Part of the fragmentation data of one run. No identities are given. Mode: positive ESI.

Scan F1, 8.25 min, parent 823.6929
ProductMz;Abundance
640.5988;49
764.5903;100

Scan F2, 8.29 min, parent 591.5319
ProductMz;Abundance
59.0626;28
60.0582;1
60.0661;3
232.9817;5
236.2335;5
250.2513;5
251.2701;2
265.2736;2
427.0035;2
427.0218;3
445.0216;4
533.3502;5
573.5881;2
591.5383;100

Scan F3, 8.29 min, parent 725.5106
ProductMz;Abundance
59.0622;3
116.9636;7
195.0366;100
195.0638;3
427.0063;16
542.4649;8
603.0292;5
621.0297;12
621.0403;5
621.0713;3
666.5045;11
725.5034;11

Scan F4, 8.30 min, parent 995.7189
ProductMz;Abundance
184.0726;11
801.6805;100
995.7086;21

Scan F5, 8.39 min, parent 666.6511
ProductMz;Abundance
59.0624;4
95.0858;1
236.2392;1
262.2564;1
263.2512;1
282.2740;1
311.2915;7
313.2420;1
337.2680;1
356.3767;1
367.2978;1
369.3429;5
472.4922;1
590.5958;1
621.3145;1
630.6175;1
631.3792;1
631.4182;2
631.5641;12
631.6221;1
648.6305;12
648.6652;1
649.3068;3
649.5432;1
649.5694;1
649.6053;3
664.5171;1
666.6428;100

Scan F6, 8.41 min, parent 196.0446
ProductMz;Abundance
88.9375;20
89.9419;3
90.9184;2
92.9340;4
113.9509;8
114.9531;6
115.9574;5
116.9685;94
117.9718;100
131.9629;3
134.9803;7
135.9825;6
154.9778;7
179.0934;3

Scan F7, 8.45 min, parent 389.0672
ProductMz;Abundance
116.9683;23
134.9789;4
195.0362;100
371.0548;20
389.0663;6

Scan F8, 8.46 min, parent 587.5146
ProductMz;Abundance
59.0641;45
195.0272;3
195.0355;10
233.1790;4
393.2955;10
550.6056;23
550.6447;35
551.4116;17
552.4875;23
587.5112;100

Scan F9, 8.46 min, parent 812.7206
ProductMz;Abundance
184.0734;15
264.2692;22
282.2816;3
602.6273;3
614.6220;11
632.6342;45
650.6394;6
794.6861;100

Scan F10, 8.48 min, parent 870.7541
ProductMz;Abundance
59.0651;3
184.0725;7
185.0786;1
614.6259;2
632.6330;3
632.6599;2
654.6129;1
794.6850;12
810.6587;2
811.6141;2
811.6641;2
812.6175;50
812.6977;3
837.6888;1
839.6531;3
870.7459;100

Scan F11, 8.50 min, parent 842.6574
ProductMz;Abundance
116.9668;6
184.0732;34
185.0760;3
195.0361;100
614.6138;2
630.6142;5
644.6262;2
648.6255;6
654.6223;8
662.6257;3
662.6548;3
778.6085;9
778.6548;2
784.5919;43
824.6745;5
824.7014;11
837.7098;4

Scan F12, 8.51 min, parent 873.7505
ProductMz;Abundance
184.0727;19
815.7002;100
873.7524;11

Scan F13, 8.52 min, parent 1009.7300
ProductMz;Abundance
184.0732;11
815.7013;100
1009.7306;24

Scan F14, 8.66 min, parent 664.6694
ProductMz;Abundance
59.0620;13
278.2828;2
279.2885;4
280.2967;1
496.2719;1
606.6073;3
608.3953;2
628.6365;4
629.5363;1
646.6452;17
646.6971;1
647.4798;1
647.5308;2
647.5580;1
647.5858;1
647.6588;3
662.5325;1
664.6720;100

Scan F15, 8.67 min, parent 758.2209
ProductMz;Abundance
147.0646;1
149.0433;1
184.0719;11
207.0314;1
221.0840;2
225.0424;1
239.1006;1
281.0483;11
299.0633;3
341.0217;9
355.0690;4
359.0376;1
369.1217;1
415.0402;3
429.0724;1
429.0923;5
474.9991;1
503.1058;10
755.7780;1
758.2228;100

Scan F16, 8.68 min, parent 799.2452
ProductMz;Abundance
59.0625;8
184.0711;6
217.0154;28
393.0373;3
411.0137;1
411.0480;43
429.0569;1
587.0479;3
605.0726;18
605.0923;5
760.5967;6
760.6366;3
781.5284;6
782.5526;6
782.5762;2
799.2452;100

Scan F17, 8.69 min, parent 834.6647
ProductMz;Abundance
146.9824;2
184.0728;18
474.3688;1
518.8615;2
575.4960;1
629.5507;1
632.6834;2
646.5967;1
651.5309;10
668.6477;1
775.4874;2
775.5279;4
775.5579;4
776.6435;4
778.6016;1
779.6082;1
781.6617;1
799.6531;2
799.6833;4
805.1509;2
815.6765;1
815.7026;1
816.7076;6
829.7068;2
830.7320;7
831.7305;1
831.9625;3
834.6713;100

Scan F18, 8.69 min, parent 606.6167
ProductMz;Abundance
195.0388;2
266.2823;24
266.3249;1
268.3047;1
284.2917;8
336.1723;1
340.3559;12
588.6088;30
606.6180;100

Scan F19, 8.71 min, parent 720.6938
ProductMz;Abundance
59.0620;11
184.0713;7
264.2710;3
579.5182;7
644.6308;10
720.6997;100

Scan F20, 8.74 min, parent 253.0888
ProductMz;Abundance
59.0629;37
88.9375;2
116.9679;53
134.9778;5
195.0365;100
253.0902;11

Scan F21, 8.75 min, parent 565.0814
ProductMz;Abundance
116.9683;3
195.0361;24
268.9504;2
310.9980;6
329.0067;9
353.0430;4
371.0547;100
565.0823;12

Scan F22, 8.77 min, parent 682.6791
ProductMz;Abundance
59.0626;8
250.2556;3
251.2539;2
252.2780;3
264.2689;7
265.2746;8
283.2884;2
354.3792;2
411.3491;2
411.3720;2
465.3910;2
493.4236;4
521.4515;2
553.3471;2
601.5854;3
601.6339;3
609.3948;6
619.6251;60
636.6314;4
636.6528;3
637.6306;31
639.4887;2
647.5872;4
664.6591;1
665.4612;17
682.6827;100

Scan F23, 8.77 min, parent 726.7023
ProductMz;Abundance
59.0632;14
59.0729;5
165.0893;7
195.0290;1
369.3531;5
453.3598;6
495.4496;9
523.4755;13
537.4936;1
549.5010;5
611.5541;5
619.6160;11
629.4957;1
668.6238;23
668.6514;3
685.4705;15
709.3691;7
709.6006;11
709.6360;17
726.7075;100

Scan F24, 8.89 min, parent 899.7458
ProductMz;Abundance
59.0639;3
195.0366;4
237.0833;2
705.5550;1
705.6511;1
762.5137;2
796.5532;1
837.6893;1
839.6204;1
839.6961;7
864.6772;1
881.7509;1
899.7396;100

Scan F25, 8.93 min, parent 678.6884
ProductMz;Abundance
59.0624;15
264.2666;16
292.2984;1
293.2991;3
293.3059;19
363.2951;2
369.3471;6
598.4781;2
643.5751;4
660.6089;2
660.6531;33
660.6825;34
661.6939;7
672.6061;14
672.6182;8
672.6311;7
672.6484;15
678.6919;100

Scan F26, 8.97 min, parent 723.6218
ProductMz;Abundance
59.0621;13
74.0929;1
264.2703;2
369.3540;1
454.2248;2
580.3682;1
632.6360;20
650.6515;9
682.3442;6
706.5005;37
706.5249;8
723.6238;100

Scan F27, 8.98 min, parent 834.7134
ProductMz;Abundance
184.0733;15
195.0379;1
357.0770;1
519.4392;1
521.4587;8
535.4347;10
537.4509;28
547.4695;13
549.4811;2
561.4549;11
563.4631;11
575.5024;7
589.4819;16
591.5006;5
603.5420;1
617.5074;2
651.5295;4
651.5626;2
672.6000;1
672.6189;3
673.6356;3
683.6025;2
774.5723;5
774.6136;1
775.5197;6
775.5752;2
817.6917;10
834.7148;100

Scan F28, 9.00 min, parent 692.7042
ProductMz;Abundance
59.0640;11
342.9661;2
368.3875;3
393.3435;4
657.5526;7
674.6414;12
675.4529;4
690.4528;7
692.7067;100

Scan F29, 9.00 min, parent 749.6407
ProductMz;Abundance
59.0628;6
252.2642;3
264.2664;22
433.3652;3
614.6215;13
632.6307;100
650.6444;32
749.6354;88

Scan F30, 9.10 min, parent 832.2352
ProductMz;Abundance
182.1932;1
184.0745;6
185.0805;2
207.0307;1
221.0864;6
266.9928;2
281.0522;7
295.1122;3
299.0585;1
326.9622;1
341.0183;1
353.9456;1
355.0701;23
369.1104;1
415.0235;2
415.0538;1
429.0947;4
503.1015;2
503.1285;1
521.4661;1
577.1235;2
577.1339;1
599.4983;1
600.5112;1
649.5175;3
773.4986;4
829.5423;1
832.2468;100

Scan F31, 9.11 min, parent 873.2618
ProductMz;Abundance
59.0610;1
184.0676;4
195.0380;4
575.4805;2
599.4914;4
814.6631;10
873.2656;100

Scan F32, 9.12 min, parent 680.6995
ProductMz;Abundance
59.0613;4
367.3266;2
369.3525;13
383.1471;4
439.2059;8
495.2697;34
551.3264;24
607.3821;26
607.4139;6
617.6345;3
635.6544;11
645.5644;10
662.6629;8
663.4503;100
663.5746;6
680.7018;40

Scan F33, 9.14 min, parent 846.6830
ProductMz;Abundance
116.9669;2
184.0719;12
185.0719;2
195.0367;46
196.0372;2
383.3665;2
561.4868;2
575.4291;3
788.6152;49
846.6957;100

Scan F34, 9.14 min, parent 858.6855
ProductMz;Abundance
116.9690;7
134.9820;3
184.0729;8
195.0354;100
237.0823;2
547.4589;3
561.4459;3
575.4844;5
575.5063;6
585.4606;4
601.5234;5
646.6594;11
664.6704;3
759.5791;4
763.4623;2
763.5013;4
793.5399;2
793.5663;4
800.6483;4
823.6079;3
841.6951;8

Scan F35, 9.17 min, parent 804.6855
ProductMz;Abundance
100.1125;1
146.9799;1
184.0731;12
493.4314;1
495.4395;1
573.4914;4
575.5015;4
577.5253;2
601.5319;2
621.4872;11
745.4850;9
746.6069;1
769.7595;1
787.6736;1
802.1146;1
804.6826;100

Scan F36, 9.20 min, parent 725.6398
ProductMz;Abundance
59.0626;18
531.2787;3
542.4778;1
542.4991;5
666.4890;9
725.6413;100

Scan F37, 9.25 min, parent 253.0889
ProductMz;Abundance
59.0628;41
116.9680;59
134.9780;5
195.0362;100
253.0886;11

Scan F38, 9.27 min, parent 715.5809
ProductMz;Abundance
59.0632;12
437.3689;5
543.4398;2
715.5789;100

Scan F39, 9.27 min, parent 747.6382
ProductMz;Abundance
59.0647;14
88.0744;3
90.0545;2
90.0929;2
184.0757;5
185.0749;3
747.6354;100

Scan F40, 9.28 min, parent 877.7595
ProductMz;Abundance
59.0627;5
184.0724;4
195.0407;3
217.0175;2
218.0187;2
577.4687;3
578.4779;2
578.5239;3
604.4576;3
604.5216;2
640.6215;3
681.5946;2
682.6212;1
682.6412;2
683.6125;2
683.6258;7
683.6488;1
817.5645;4
842.7303;4
877.7544;100

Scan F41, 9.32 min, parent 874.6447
ProductMz;Abundance
195.0361;2
217.0183;39
575.4694;3
601.5169;4
680.6223;93
874.6503;100

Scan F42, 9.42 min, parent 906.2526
ProductMz;Abundance
59.0627;2
184.0719;4
207.0482;1
217.0197;1
221.0902;4
239.0969;1
281.0522;3
281.0608;1
295.1048;5
341.0212;7
355.0695;13
411.0382;1
411.0583;1
429.0822;6
429.0988;6
503.0941;2
575.5034;1
576.5082;3
589.4816;3
601.5035;2
601.5317;3
608.4946;3
615.4913;1
870.7433;1
906.2606;100

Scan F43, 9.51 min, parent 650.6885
ProductMz;Abundance
264.2665;2
268.2981;2
282.2740;1
282.3149;13
296.3318;5
300.3262;3
354.3758;1
368.3873;5
382.4059;2
632.6705;30
633.6597;1
648.6030;1
650.6807;100

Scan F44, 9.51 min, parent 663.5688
ProductMz;Abundance
135.1150;3
147.1160;3
175.1422;4
193.1940;3
205.1957;2
243.2124;3
277.2152;9
295.2246;28
369.3507;100
495.2641;11
551.3226;10
607.3829;11
663.5670;76

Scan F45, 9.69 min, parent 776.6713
ProductMz;Abundance
95.0831;1
184.0693;1
264.2695;10
355.0762;3
479.4001;8
489.3863;2
502.4858;9
502.5254;2
503.4127;11
505.4237;3
505.4408;1
509.4456;7
509.4673;6
517.4200;6
519.4525;1
519.4685;2
520.5048;13
521.4599;2
522.5062;3
531.4545;3
535.4685;3
549.4832;2
575.4993;18
575.5259;8
758.7126;1
758.7404;24
759.6298;16
776.6705;100

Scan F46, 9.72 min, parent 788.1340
ProductMz;Abundance
86.0981;3
125.0018;5
184.0753;100
185.0766;5
250.2465;6
488.4689;5
488.4936;14
490.5033;14
770.7448;7

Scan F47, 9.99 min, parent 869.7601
ProductMz;Abundance
521.4564;13
522.4588;21
524.4764;9
547.4721;56
548.4755;91
549.4868;30
550.4906;51
569.4591;8
570.4597;16
571.4716;21
572.4741;46
573.4878;21
574.4907;36
575.5023;14
576.5058;25
595.4702;15
596.4755;36
597.4867;15
598.4905;35
599.5029;8
600.5058;16
601.5182;16
602.5212;35
623.5029;11
624.5053;28
626.5244;7
834.7045;10
852.7144;100

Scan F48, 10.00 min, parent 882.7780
ProductMz;Abundance
149.1329;3
197.0813;23
198.0841;9
261.2223;5
325.2757;4
337.2737;5
559.4726;5
561.4860;18
573.4932;3
583.4716;13
585.4869;94
587.5026;98
589.5190;7
595.4748;6
597.4871;67
599.5013;24
601.5197;9
611.5021;6
623.5016;9
625.5217;3
847.7176;12
864.8149;6
865.7187;100

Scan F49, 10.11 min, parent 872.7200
ProductMz;Abundance
261.2213;5
262.2241;5
263.2345;4
313.2740;4
338.2777;4
549.4847;6
550.4916;9
551.4941;9
571.4720;4
572.4739;16
573.4847;40
574.4913;72
575.4970;100
576.5062;71
577.5104;76
578.5208;7
579.5240;7
597.4860;13
598.4911;48
599.4963;70
600.5068;31
601.5106;39
602.5212;7
603.5239;9
837.7228;12
854.7283;4
855.7357;94
869.9627;5

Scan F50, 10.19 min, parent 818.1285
ProductMz;Abundance
184.0708;16
184.0853;3
185.0720;7
518.5280;100
782.7059;12
800.7790;24
800.8114;6

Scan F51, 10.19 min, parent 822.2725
ProductMz;Abundance
263.2373;2
521.4557;27
522.4599;46
523.4720;48
524.4761;85
525.4785;6
547.4727;46
548.4758;100
549.4843;27
550.4908;39
551.4944;5
575.5039;36
576.5074;93
577.5132;14
578.5220;17
603.5330;3
604.5380;9
804.7166;4

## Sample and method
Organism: Homo sapiens
Treatment: aromatase inhibitor therapy
Clinical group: no significant arthralgia, stayed on therapy
Material: serum
Time: 3 months
Method: positive mode
Project: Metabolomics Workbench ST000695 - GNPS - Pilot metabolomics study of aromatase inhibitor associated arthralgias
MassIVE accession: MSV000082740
